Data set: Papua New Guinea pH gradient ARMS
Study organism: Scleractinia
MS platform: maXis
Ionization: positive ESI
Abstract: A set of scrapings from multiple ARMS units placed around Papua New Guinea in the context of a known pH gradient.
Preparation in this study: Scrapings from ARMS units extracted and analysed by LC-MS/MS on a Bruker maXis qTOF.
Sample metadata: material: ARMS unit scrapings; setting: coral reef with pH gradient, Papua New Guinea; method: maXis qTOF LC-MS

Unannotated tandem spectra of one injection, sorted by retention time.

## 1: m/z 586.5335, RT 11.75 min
strong (>30%): 226.986 266.003
medium (5-30%): 107.982 109.124 135.022 145.122 157.135 158.988 165.152 170.133 171.147 177.193 186.164 192.043 195.144 200.987 201.193 260.988 265.081 272.965 297.107 321.257 323.133 336.993 338.258 362.994 378.228 523.410

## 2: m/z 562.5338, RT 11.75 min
strong (>30%): 226.988 262.294
medium (5-30%): 150.149 158.990 161.110 162.962 163.178 200.987 201.996 208.241 217.963 250.296 263.298 271.018 280.311 281.320 285.345 292.977 319.220 333.221 354.946 362.986 422.955 519.411 541.459 559.460 559.622 560.638

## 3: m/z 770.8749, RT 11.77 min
strong (>30%): 226.988 362.985 430.989
medium (5-30%): 158.988 294.986 431.977 498.990 634.983 702.984
weak (<5%): 160.991 194.159 227.986 228.990 281.993 303.734 323.212 362.896 363.996 377.810 393.985 500.009 527.170 566.994 603.581 636.668 704.986 767.705 768.657

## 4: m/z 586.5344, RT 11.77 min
strong (>30%): 158.987 216.962 226.987 233.180 236.198 270.269 295.001 584.625
medium (5-30%): 108.110 130.008 152.144 158.118 161.153 180.211 185.123 198.005 203.209 205.183 243.980 244.972 245.970 248.160 458.315 516.386 527.490 529.453 541.024 583.401

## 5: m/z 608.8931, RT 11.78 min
strong (>30%): 200.985
medium (5-30%): 138.165 158.986 161.160 175.985 183.140 201.991 226.986 242.963 266.001 268.980 271.033 281.228 300.969 310.961 312.348 335.289 336.980 337.984 372.356 432.447 472.987 500.437 512.004 538.684 605.534 605.622 606.653

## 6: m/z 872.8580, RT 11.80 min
strong (>30%): 159.005 227.010 805.783
medium (5-30%): 266.034 295.021 363.023 427.050 431.031 432.038 499.028 567.043 568.021 602.485 605.660 635.047 665.674 671.691 703.147 725.746 739.928 771.042 806.782 828.812 829.230 865.042 869.773 869.818 870.066

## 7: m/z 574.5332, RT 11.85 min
strong (>30%): 127.115 150.125 150.931 195.106 200.950 217.107 226.950 227.963 242.919 243.944 245.114 304.985 331.185 362.926 370.000 378.231 383.313 450.226 516.789 531.372 572.482
medium (5-30%): 235.052 405.297 501.373 503.117 506.408 518.559 534.446

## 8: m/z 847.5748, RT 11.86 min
strong (>30%): 226.952 779.569 780.578
medium (5-30%): 145.101 158.963 218.937 294.940 379.907 402.947 404.911 421.902 430.912 438.162 447.901 537.283 553.924 566.883 573.148 608.884 780.109 781.586 782.600 787.570 801.555 829.712 843.645 844.504 845.505

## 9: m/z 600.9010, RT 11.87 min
strong (>30%): 226.951 362.933 430.914 498.903
medium (5-30%): 158.961 165.123 247.174 294.939 295.949 313.263 317.139 333.259 336.928 361.777 394.878 398.839 409.320 431.905 462.876 507.375 513.422 516.380 524.840 549.409 566.878 592.810 597.530 598.323

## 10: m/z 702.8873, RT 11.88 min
strong (>30%): 226.951
medium (5-30%): 158.964 227.956 294.937 362.926 430.914
weak (<5%): 135.054 198.979 230.161 295.942 350.010 363.928 408.893 431.919 432.940 447.366 505.524 566.889 569.474 637.454 681.674

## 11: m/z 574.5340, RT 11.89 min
strong (>30%): 150.128 158.960 175.956 200.952 226.951 239.179 242.917 243.936 254.248 265.962 266.963 301.207 310.931 371.156 383.332 404.930 405.299 417.266 479.263 505.403 509.433 516.483 556.516 572.289 572.573
medium (5-30%): 461.177 534.351

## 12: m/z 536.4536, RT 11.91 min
strong (>30%): 105.070 119.085 121.101 123.115 133.099 134.105 143.088 145.102 147.115 157.101 171.114 177.163 183.114 187.147 195.115 197.133 199.150 201.157 209.130 211.144 213.160 223.147 241.189 249.171 267.207 293.224 429.349 444.376

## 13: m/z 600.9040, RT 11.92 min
strong (>30%): 158.963 226.950 362.928 430.914
medium (5-30%): 147.121 226.995 227.956 242.922 294.936 333.258 363.930 366.892 396.880 429.859 432.910 438.197 449.311 498.902 499.907 500.905 535.952 551.442 566.862 567.887 570.865 585.951 598.359 598.624

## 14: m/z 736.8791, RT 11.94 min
strong (>30%): 158.970 226.963 362.945 634.915 702.906
medium (5-30%): 53.983 223.935 227.971 228.970 268.971 295.950 306.130 333.291 363.939 404.939 430.944 431.940 498.936 566.924 567.915 636.913 660.177 666.608 667.587 669.614 685.487 703.002 734.027

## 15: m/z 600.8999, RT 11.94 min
strong (>30%): 158.970 226.964 294.953 362.945 430.933
medium (5-30%): 149.152 165.139 224.162 227.964 228.964 258.935 270.989 313.233 326.358 340.260 352.919 369.348 395.107 401.096 432.934 463.167 464.330 472.372 499.042 499.927 566.935 570.901 598.927

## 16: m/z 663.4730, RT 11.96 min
strong (>30%): 226.992 495.351 551.423 607.494
medium (5-30%): 135.025 158.989 200.980 216.954 218.961 230.111 255.014 266.009 278.325 294.988 298.970 336.964 351.282 383.200 402.010 420.948 430.985 440.278 485.979 546.185 552.448 608.495 609.487 661.649

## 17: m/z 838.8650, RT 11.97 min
strong (>30%): 227.013 363.028 431.034 499.042
medium (5-30%): 159.007 173.125 176.188 228.016 295.021 364.027 432.031 500.034 567.048 568.058 635.074 771.069
weak (<5%): 173.162 174.122 176.169 178.206 184.121 266.032 297.021 337.028 522.733 701.540 703.061 784.766

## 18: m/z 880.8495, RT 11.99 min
strong (>30%): 217.164 227.012 538.055 609.050
medium (5-30%): 159.011 214.175 216.982 217.227 218.166 263.277 266.039 267.034 363.028 431.039 470.042 541.045 607.064 607.102 610.044 675.096 676.089 677.061 742.077 810.693 826.673 835.286 878.049 878.799

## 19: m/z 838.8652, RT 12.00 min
strong (>30%): 227.025 363.051 431.061 499.071
medium (5-30%): 159.016 173.133 295.037 296.048 364.055 432.061 500.072 567.082 702.721 703.113 707.701
weak (<5%): 175.193 229.029 259.175 266.050 294.270 329.302 433.070 447.040 501.031 636.085 771.127 821.809 834.957

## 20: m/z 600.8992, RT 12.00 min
strong (>30%): 227.027 431.059
medium (5-30%): 159.015 205.224 228.030 229.029 234.965 264.214 266.049 287.008 295.039 349.372 363.050 365.074 435.076 463.313 464.312 477.530 499.079 541.656 553.613 554.630 558.758 562.637 567.082 571.059 593.362 593.692

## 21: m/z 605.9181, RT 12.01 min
strong (>30%): 201.021 227.026 266.052
medium (5-30%): 106.983 130.030 133.030 135.041 159.015 161.027 187.176 198.040 200.127 222.055 227.054 230.148 243.012 267.056 268.049 269.042 303.284 334.061 337.045 404.414 448.071 467.526 536.429 562.179 603.672

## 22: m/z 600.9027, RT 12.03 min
strong (>30%): 159.018 227.028 363.054 431.062
medium (5-30%): 45.002 122.961 123.083 147.167 149.144 150.176 156.145 228.028 233.075 245.040 260.000 275.278 295.045 327.005 327.327 329.363 364.042 385.398 467.541 499.070 501.515 505.347 568.098 597.805

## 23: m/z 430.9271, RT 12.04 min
strong (>30%): 159.016
medium (5-30%): 91.008 227.025 249.135
weak (<5%): 117.952 119.964 160.013 160.020 204.082 211.117 228.030 229.101 230.015 230.103 231.107 232.113 233.106 265.234 301.208 357.300 389.298 394.437

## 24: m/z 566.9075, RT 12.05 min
strong (>30%): 159.017 227.028
medium (5-30%): 228.029
weak (<5%): 91.008 132.897 150.185 151.121 160.023 169.167 208.195 229.027 229.213 251.263 296.048 297.099 299.015 319.340 363.048 431.046 564.624

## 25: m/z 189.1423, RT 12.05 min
strong (>30%): 134.140 149.168
medium (5-30%): 107.121 128.090 132.120 134.007 135.141 146.146 148.158 151.175 156.087 158.148 159.153 172.168 174.176

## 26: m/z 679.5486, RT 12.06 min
strong (>30%): 201.020 227.029
medium (5-30%): 135.037 137.183 159.020 199.221 228.036 244.024 271.079 295.032 305.225 311.025 320.373 337.032 338.035 340.161 381.436 431.064 447.272 448.045 485.286 499.068 517.059 517.227 573.058 595.114 612.719 613.669

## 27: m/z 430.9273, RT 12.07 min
strong (>30%): 159.016
medium (5-30%): 91.008 92.019 123.084 160.022 161.074 162.951 191.186 227.027 372.316 393.314
weak (<5%): 118.948 123.159 161.955 163.013 185.046 188.181 227.062 227.104 231.111 233.114 234.117 251.124 252.131 261.232 311.386 348.040 393.424

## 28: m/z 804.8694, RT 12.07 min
strong (>30%): 227.029 363.059 431.063 666.746 804.877
medium (5-30%): 161.019 228.029 243.012 249.241 266.055 291.265 352.881 364.054 365.046 499.080 531.029 567.066 635.102 642.823 671.674 703.116 719.097 733.830 736.842 739.356 761.076 801.784 802.819

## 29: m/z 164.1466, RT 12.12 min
strong (>30%): 120.131 134.152 135.160 136.166 148.177 149.184
medium (5-30%): 105.112 107.120 108.122 121.137 122.143 123.151 136.003 146.154 147.167 150.186

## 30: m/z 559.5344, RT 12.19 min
strong (>30%): 159.024 227.035 299.020 527.020
medium (5-30%): 146.022 161.184 177.225 201.023 203.033 215.103 217.005 217.178 218.999 219.080 229.034 231.732 240.057 330.963 356.899 378.439 405.077 423.032 435.050 494.596 498.526 519.584 556.634 556.949

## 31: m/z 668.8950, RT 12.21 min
strong (>30%): 158.990 226.990 294.988 362.989 430.984 498.992 665.634 666.630
medium (5-30%): 128.971 242.971 396.944 399.244 425.935 433.005 437.981 465.295 466.936 467.311 531.387 534.506 557.621 566.004 566.988 567.981 599.685 634.965 647.774 650.746

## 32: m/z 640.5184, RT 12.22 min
strong (>30%): 106.965 200.989 226.991 231.101 235.015 243.982 248.193 251.199 266.004 267.022 288.280 294.993 297.044 299.065 313.326 327.284 329.041 336.992 362.991 363.342 378.981 383.343 404.979 487.123 569.462 574.617 606.994 637.638

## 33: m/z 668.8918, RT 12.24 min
strong (>30%): 226.972 665.573 666.578
medium (5-30%): 123.955 158.977 163.052 278.302 294.963 299.058 310.938 345.125 362.957 394.917 401.127 401.988 411.348 430.956 447.953 465.412 498.947 500.953 532.896 558.489 566.945 568.718 618.647 634.952 650.726

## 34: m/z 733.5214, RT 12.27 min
strong (>30%): 227.006 363.021 665.685 666.691
medium (5-30%): 159.001 201.002 216.969 228.007 240.024 257.022 266.031 326.987 337.249 355.007 364.012 376.324 384.355 402.044 421.009 431.020 465.344 499.038 511.471 559.674 565.481 571.008 667.696 667.882

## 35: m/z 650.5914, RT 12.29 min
strong (>30%): 159.014 227.028
medium (5-30%): 130.032 137.177 138.083 150.177 163.801 174.989 201.013 243.011 243.038 243.184 244.021 251.164 257.130 266.043 301.095 308.039 364.042 380.051 402.069 470.088 584.562 618.563 630.841 647.361 648.521 648.643

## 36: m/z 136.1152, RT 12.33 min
strong (>30%): 120.122 121.129
medium (5-30%): 91.090 92.088 93.096 94.095 95.115 105.093 106.101 107.103 116.096 119.111 122.132 122.159 134.141
weak (<5%): 123.167 124.119 133.124

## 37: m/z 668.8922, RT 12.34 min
strong (>30%): 159.017 227.029 363.048 431.060
medium (5-30%): 201.021 281.265 296.049 337.393 339.385 353.022 365.068 365.430 418.165 431.300 433.060 465.366 499.073 505.392 559.052 566.603 567.090 600.742 635.099 652.692 665.796 666.740 666.875 668.885

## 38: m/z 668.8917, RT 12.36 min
strong (>30%): 227.029 363.053 431.068
medium (5-30%): 133.148 150.176 159.022 201.013 287.324 295.039 313.032 337.051 364.065 366.234 423.029 433.078 444.095 499.081 500.097 501.094 531.581 565.995 567.098 600.748 601.708 665.690 665.757 666.637 666.779

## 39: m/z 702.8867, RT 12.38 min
strong (>30%): 227.029 363.054
medium (5-30%): 159.019 295.043 431.063
weak (<5%): 91.007 227.285 228.033 229.030 363.132 364.056 365.075 419.377 432.057 499.079 499.107 567.114 631.764 637.744 700.857

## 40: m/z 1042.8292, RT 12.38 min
strong (>30%): 227.030 363.050 431.067 499.077 567.085 635.104 703.112
medium (5-30%): 159.017 255.038 295.103 363.110 433.111 505.444 517.572 568.100 573.679 584.081 631.827 636.117 699.350 704.077 771.123 772.117 839.138 894.896 907.180 909.864 977.891

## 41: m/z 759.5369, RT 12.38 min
strong (>30%): 227.031 691.768 692.777
medium (5-30%): 159.020 188.105 201.020 266.061 285.055 327.343 337.041 353.019 353.032 353.181 353.209 363.055 421.041 423.033 450.537 462.466 470.106 488.467 489.052 499.085 512.197 607.764 674.100 691.676 693.774

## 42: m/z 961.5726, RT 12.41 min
strong (>30%): 227.027 893.860
medium (5-30%): 159.015 227.187 228.034 266.057 271.071 295.040 363.052 431.065 491.046 540.432 557.052 567.086 583.520 605.736 616.485 616.700 625.331 746.143 754.863 894.853 907.146 915.835 916.855 945.009 946.215 960.015

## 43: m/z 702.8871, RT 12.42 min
strong (>30%): 227.028
medium (5-30%): 159.017 295.037 363.054 431.061
weak (<5%): 228.030 229.031 364.052 365.057 432.068 499.073 563.643 573.099 631.798 667.594 700.837

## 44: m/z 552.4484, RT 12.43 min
strong (>30%): 199.219 203.249 205.229 209.204 284.301 336.358 337.359 366.420 472.533
medium (5-30%): 119.121 157.155 171.176 173.191 177.185 177.223 185.197 191.209 195.184 213.232 221.214 231.253 279.305 349.369 365.409 380.435 393.448 406.462 473.537

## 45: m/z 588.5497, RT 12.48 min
strong (>30%): 136.155 159.020 201.018 227.029 250.225 266.058 277.294 337.044 359.001 470.098 549.577
medium (5-30%): 189.132 198.046 216.995 231.008 301.310 315.236 317.169 319.260 335.375 363.062 459.387 519.446 519.483 520.439 523.437 571.733 574.750

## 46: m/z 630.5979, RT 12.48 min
strong (>30%): 159.017 227.029 363.059 563.663
medium (5-30%): 193.144 205.223 216.995 253.285 267.214 295.036 353.013 353.376 355.022 364.046 377.337 381.124 417.116 421.042 428.453 436.055 493.570 555.097 563.757 564.666 573.629 587.538 615.361 627.708

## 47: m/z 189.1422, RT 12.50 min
strong (>30%): 134.141 149.170
medium (5-30%): 91.084 119.098 133.140 135.142 145.135 148.157 159.146 160.163 172.168 174.177
weak (<5%): 160.114 187.148

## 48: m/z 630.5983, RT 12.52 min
strong (>30%): 159.015 227.026
medium (5-30%): 163.051 201.018 216.997 218.997 266.054 271.075 295.036 351.047 354.996 361.204 363.051 421.030 424.023 431.059 454.337 494.568 499.071 531.620 546.027 563.656 564.658 589.739 590.677 592.672 628.555 628.735

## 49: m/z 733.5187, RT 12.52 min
strong (>30%): 227.026 431.062 665.733 666.743
medium (5-30%): 159.019 198.039 243.005 250.950 295.034 335.036 353.019 355.022 363.042 410.435 421.028 423.044 499.074 557.064 627.657 665.405 665.647 666.830 667.759 668.837 669.797 688.748 701.174 731.890

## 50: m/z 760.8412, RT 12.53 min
strong (>30%): 227.030 295.047 431.064 757.875
medium (5-30%): 109.136 150.170 159.015 163.165 178.123 243.014 249.254 337.040 355.038 365.069 369.322 405.045 409.033 419.114 421.017 470.098 479.514 499.085 571.081 676.729 687.902 757.752 758.774 758.880

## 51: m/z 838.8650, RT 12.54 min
strong (>30%): 227.026 363.047 431.059 499.068
medium (5-30%): 159.015 295.036 364.060 432.059 500.083 567.078 568.091 635.093
weak (<5%): 160.020 177.102 226.774 315.247 365.056 405.049 427.324 431.226 491.024 501.073 502.925 503.255 767.746 771.897 773.863 834.930
